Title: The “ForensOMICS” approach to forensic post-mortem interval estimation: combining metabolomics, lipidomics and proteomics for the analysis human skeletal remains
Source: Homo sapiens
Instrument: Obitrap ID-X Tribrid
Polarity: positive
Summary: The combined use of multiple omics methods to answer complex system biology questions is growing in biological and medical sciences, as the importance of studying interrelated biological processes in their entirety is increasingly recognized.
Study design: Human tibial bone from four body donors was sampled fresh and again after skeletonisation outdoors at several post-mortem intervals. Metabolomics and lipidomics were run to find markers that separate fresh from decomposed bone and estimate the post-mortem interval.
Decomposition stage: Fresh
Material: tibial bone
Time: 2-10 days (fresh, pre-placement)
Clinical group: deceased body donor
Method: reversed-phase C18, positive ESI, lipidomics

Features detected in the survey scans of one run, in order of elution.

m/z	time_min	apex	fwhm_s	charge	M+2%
800.641	8.74	1.3e6	6	-	-
1012.780	8.74	7.4e5	48	-	-
939.688	8.74	5.7e5	17	-	-
452.324	8.74	5.2e5	8	-	-
738.590	8.75	2.9e6	5	1	-
828.677	8.75	1.6e6	6	1	-
915.711	8.75	9.6e5	12	-	-
982.833	8.75	7.9e5	16	-	-
888.694	8.76	1.1e6	14	1	-
854.701	8.76	7.9e5	3	-	-
731.545	8.76	5.6e5	4	-	-
750.626	8.77	3.4e6	18	1	-
985.740	8.77	6.9e5	20	-	-
1141.826	8.77	5.7e5	5	-	-
491.375	8.78	6.6e5	27	-	-
853.696	8.79	2.2e6	5	-	-
1005.780	8.79	1.1e6	32	-	-
1169.856	8.79	7.3e5	19	-	-
757.561	8.79	5.7e5	5	-	-
989.786	8.80	2.3e6	62	-	-
929.746	8.80	2.3e6	15	-	-
1006.791	8.80	2.0e6	22	1	-
914.710	8.80	1.5e6	14	-	-
993.747	8.80	1.4e6	9	-	-
557.415	8.80	1.4e6	3	-	-
854.673	8.80	1.0e6	3	-	-
810.646	8.80	1.0e6	5	1	-
857.751	8.80	8.8e5	10	-	-
996.838	8.80	8.7e5	14	-	-
714.589	8.80	7.0e5	5	1	-
954.823	8.80	7.0e5	15	-	-
1013.791	8.80	6.7e5	6	-	-
788.609	8.80	6.6e5	11	-	-
844.086	8.80	6.2e5	5	-	-
760.580	8.80	6.0e5	14	-	-
878.641	8.80	5.7e5	24	-	-
800.563	8.80	5.5e5	11	-	-
1002.761	8.81	1.7e6	32	-	-
1022.787	8.81	1.6e6	9	1	36
997.777	8.81	1.2e6	38	-	-
